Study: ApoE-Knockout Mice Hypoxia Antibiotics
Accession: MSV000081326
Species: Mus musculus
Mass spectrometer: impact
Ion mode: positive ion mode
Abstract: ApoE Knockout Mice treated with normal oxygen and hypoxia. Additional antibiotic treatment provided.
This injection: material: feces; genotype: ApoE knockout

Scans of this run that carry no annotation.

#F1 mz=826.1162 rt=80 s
-----
> 115.0560/5
> 146.0610/17
> 188.0696/43
> 189.0741/5
> 205.0930/12
> 229.1514/4
> 405.1823/5
> 539.9979/7
> 622.0278/100
> 623.0286/21
-----

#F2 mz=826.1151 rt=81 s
-----
> 146.0576/8
> 188.0705/42
> 189.0723/5
> 205.0705/4
> 205.0959/11
> 415.9774/5
> 431.0814/4
> 542.1437/4
> 622.0275/100
> 623.0261/16
-----

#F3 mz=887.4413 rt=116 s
-----
> 200.1397/73
> 228.1331/56
> 258.1081/61
> 339.1674/67
> 371.1919/57
> 468.2102/60
> 598.3204/45
> 614.3445/61
> 669.3560/47
> 885.5026/100
-----

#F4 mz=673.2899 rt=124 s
-----
> 159.0908/10
> 343.1636/37
> 344.1714/100
> 345.1807/11
> 468.2481/7
> 469.2550/24
> 470.2563/8
> 548.2028/25
> 549.2068/12
> 673.2880/84
-----

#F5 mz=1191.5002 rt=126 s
-----
> 337.2509/9
> 462.2662/100
> 463.2690/29
> 480.2766/62
> 481.2794/20
> 498.2868/59
> 499.2920/17
> 516.2962/12
> 1013.5788/13
> 1031.5859/11
-----

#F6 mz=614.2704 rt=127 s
-----
> 126.0220/10
> 208.0646/8
> 227.1429/12
> 319.2414/10
> 337.2520/38
> 338.2542/12
> 462.2657/100
> 463.2688/31
> 464.2682/9
> 480.2754/17
-----

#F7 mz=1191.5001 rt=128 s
-----
> 337.2510/14
> 462.2667/100
> 463.2701/29
> 480.2763/61
> 481.2791/22
> 498.2865/54
> 499.2905/15
> 516.2968/13
> 1013.5753/8
> 1031.5896/11
-----

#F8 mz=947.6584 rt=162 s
-----
> 233.1549/46
> 393.3152/60
> 409.3085/53
> 411.3247/53
> 427.3211/87
> 439.3198/91
> 455.3141/69
> 457.3286/100
> 458.3286/50
> 473.3271/80
-----

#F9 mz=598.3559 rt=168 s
-----
> 124.0747/3
> 162.0548/3
> 180.1022/100
> 181.1050/20
> 182.1079/2
> 303.1690/10
> 304.1730/4
> 305.1801/2
> 345.1790/2
> 470.2629/2
-----

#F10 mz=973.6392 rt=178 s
-----
> 146.0600/24
> 174.0539/14
> 192.0659/100
> 193.0684/24
> 355.2592/8
> 393.3145/9
> 413.3090/9
> 439.3167/12
> 455.3133/10
> 483.3016/10
-----

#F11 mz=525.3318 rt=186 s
-----
> 166.0852/18
> 217.1605/9
> 235.1676/8
> 291.1700/4
> 328.1880/5
> 344.1825/4
> 382.2345/6
> 383.2387/4
> 400.2476/100
> 401.2498/26
-----

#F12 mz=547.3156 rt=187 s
-----
> 184.0743/37
> 187.1456/58
> 227.0862/35
> 257.1522/48
> 315.1682/37
> 422.2321/64
> 424.2430/48
> 507.3075/38
> 532.4437/54
> 547.3163/100
-----

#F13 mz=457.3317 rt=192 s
-----
> 105.0682/64
> 147.1175/75
> 157.1021/100
> 159.1179/80
> 161.1313/99
> 163.1466/86
> 175.1473/81
> 185.1335/64
> 187.1486/84
> 233.1532/65
-----

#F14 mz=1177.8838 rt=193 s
-----
> 339.2685/6
> 357.2423/3
> 357.2802/100
> 358.2828/30
> 359.2849/3
> 375.2896/20
> 376.2922/4
> 767.5801/2
> 785.5917/14
> 786.5941/6
-----

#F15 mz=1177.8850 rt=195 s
-----
> 184.0719/4
> 339.2691/8
> 340.2722/5
> 357.2784/100
> 358.2816/28
> 359.2861/5
> 375.2909/12
> 376.2907/4
> 767.5742/3
> 785.5980/6
-----

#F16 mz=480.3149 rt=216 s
-----
> 97.1049/22
> 107.0867/20
> 145.0995/21
> 151.0748/22
> 155.0118/21
> 159.1158/38
> 189.1654/33
> 308.2957/23
> 339.2927/31
> 480.3130/100
-----

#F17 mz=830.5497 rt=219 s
-----
> 104.1065/43
> 146.9829/14
> 184.0753/7
> 313.2722/6
> 459.1678/6
> 459.2476/100
> 460.2511/23
> 518.3193/99
> 519.3233/35
> 520.3254/7
-----

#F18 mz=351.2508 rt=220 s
-----
> 119.0831/9
> 121.0904/8
> 144.0746/8
> 159.1223/8
> 161.0169/9
> 189.1599/13
> 252.1094/9
> 270.9393/8
> 273.2255/10
> 351.2493/100
-----

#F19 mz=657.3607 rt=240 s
-----
> 98.9828/40
> 109.0288/33
> 155.0091/34
> 171.0053/21
> 173.0205/18
> 207.0057/100
> 225.0178/25
> 243.0253/27
> 281.0411/43
> 317.0625/35
-----

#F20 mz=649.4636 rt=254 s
-----
> 95.0884/3
> 140.0725/4
> 155.0090/4
> 184.0749/3
> 279.2357/5
> 335.1731/4
> 335.2208/14
> 337.2322/9
> 570.3879/4
> 649.4630/100
-----

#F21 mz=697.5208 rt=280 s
-----
> 184.0794/7
> 189.1653/9
> 216.1001/9
> 242.2497/9
> 249.1616/7
> 252.1188/8
> 261.2109/8
> 329.2894/9
> 521.3159/9
> 697.5212/100
-----

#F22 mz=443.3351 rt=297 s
-----
> 107.0867/8
> 109.1026/14
> 149.1318/10
> 161.1347/8
> 173.1291/8
> 175.1482/8
> 177.1643/7
> 187.1482/9
> 189.1637/7
> 443.3347/100
-----

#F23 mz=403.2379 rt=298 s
-----
> 173.0842/25
> 174.0912/57
> 188.1080/93
> 202.1226/47
> 213.1142/56
> 228.1374/66
> 347.1754/31
> 373.1904/100
> 388.2129/31
> 403.2369/49
-----

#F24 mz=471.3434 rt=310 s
-----
> 151.0729/8
> 311.2915/26
> 321.2731/12
> 322.2738/6
> 328.2303/9
> 344.1859/8
> 368.3552/24
> 369.3575/15
> 456.2698/6
> 471.3433/100
-----

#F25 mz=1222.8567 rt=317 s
-----
> 146.9825/32
> 184.0444/10
> 184.0758/29
> 721.4754/34
> 722.4882/17
> 758.5546/14
> 780.5509/100
> 781.5518/40
> 782.5599/22
> 784.5602/10
-----

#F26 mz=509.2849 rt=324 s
-----
> 85.0657/8
> 99.0277/7
> 138.0298/7
> 184.0739/9
> 186.0773/7
> 201.1034/8
> 257.1555/8
> 367.1875/10
> 373.2117/13
> 509.2855/100
-----

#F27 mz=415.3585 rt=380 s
-----
> 123.0801/5
> 151.0753/100
> 152.0786/12
> 153.0823/7
> 159.0821/6
> 163.1104/4
> 165.0927/10
> 177.0898/8
> 191.1051/29
> 219.1407/7
-----

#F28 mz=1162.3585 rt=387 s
-----
> 146.9833/40
> 184.0746/100
> 185.0773/13
> 599.4999/17
> 723.4948/19
> 780.5476/21
> 782.5667/38
> 783.5706/34
> 784.5695/10
> 804.5534/9
-----

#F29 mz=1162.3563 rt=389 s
-----
> 146.9835/24
> 184.0730/100
> 599.5037/13
> 721.4774/10
> 723.4969/18
> 724.4901/9
> 780.5533/20
> 782.5643/46
> 783.5684/28
> 784.5707/11
-----

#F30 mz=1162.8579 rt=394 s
-----
> 146.9814/26
> 184.0734/100
> 185.0778/14
> 577.5131/13
> 599.5079/18
> 723.4965/28
> 780.5472/14
> 782.5658/47
> 783.5679/37
> 804.5497/17
-----

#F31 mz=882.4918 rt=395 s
-----
> 99.0813/8
> 133.0892/12
> 184.0742/16
> 303.9818/19
> 305.8877/11
> 305.9374/17
> 305.9809/100
> 306.9839/37
> 307.9753/8
> 882.4946/26
-----

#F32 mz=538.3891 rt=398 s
-----
> 228.1369/15
> 243.1634/15
> 258.1851/100
> 259.1881/23
> 282.2767/12
> 356.2172/11
> 372.2524/21
> 373.2553/10
> 400.2842/37
> 401.2946/11
-----

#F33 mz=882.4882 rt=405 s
-----
> 97.0933/9
> 104.1045/15
> 119.0842/7
> 184.0779/14
> 305.9815/100
> 306.9822/29
> 307.9778/11
> 577.5371/8
> 601.5262/9
> 882.4954/28
-----

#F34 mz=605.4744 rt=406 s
-----
> 235.2145/3
> 238.2140/3
> 256.1891/3
> 307.2232/29
> 308.2231/7
> 321.2421/22
> 322.2489/5
> 323.2433/4
> 588.6314/3
> 605.4742/100
-----

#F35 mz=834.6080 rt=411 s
-----
> 146.9821/12
> 184.0741/100
> 184.1028/8
> 628.5576/10
> 649.5140/14
> 650.5181/8
> 772.4960/8
> 773.5079/13
> 775.5061/8
> 832.5721/10
-----

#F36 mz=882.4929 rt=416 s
-----
> 86.0938/7
> 87.0481/8
> 104.1023/10
> 146.9865/10
> 283.0186/7
> 283.9951/8
> 304.9811/9
> 305.9803/100
> 306.9785/13
> 882.4926/19
-----

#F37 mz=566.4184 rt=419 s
-----
> 217.1405/9
> 228.1390/8
> 243.1608/7
> 270.1865/7
> 282.2827/7
> 286.2158/100
> 287.2183/25
> 384.2516/9
> 400.2839/49
> 401.2891/14
-----

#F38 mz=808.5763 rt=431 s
-----
> 146.9808/48
> 184.0738/100
> 185.0766/14
> 623.4997/16
> 625.5228/23
> 627.5333/12
> 747.4863/11
> 748.5078/11
> 806.5651/23
> 808.5813/13
-----

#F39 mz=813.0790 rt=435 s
-----
> 117.0885/25
> 175.1326/29
> 184.0751/100
> 233.1722/16
> 291.2106/16
> 313.2036/21
> 447.2989/27
> 505.3322/27
> 737.5038/16
> 810.5820/16
-----

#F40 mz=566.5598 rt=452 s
-----
> 264.2688/100
> 265.2736/21
> 281.2965/17
> 282.2781/36
> 283.2844/13
> 299.3164/12
> 300.2900/13
> 310.3070/38
> 313.2010/12
> 447.3005/15
-----

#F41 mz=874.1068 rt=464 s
-----
> 117.0911/15
> 157.1200/13
> 233.1793/22
> 389.2533/25
> 447.2842/13
> 448.2949/18
> 563.3737/13
> 679.4584/13
> 795.5414/19
> 874.0989/100
-----
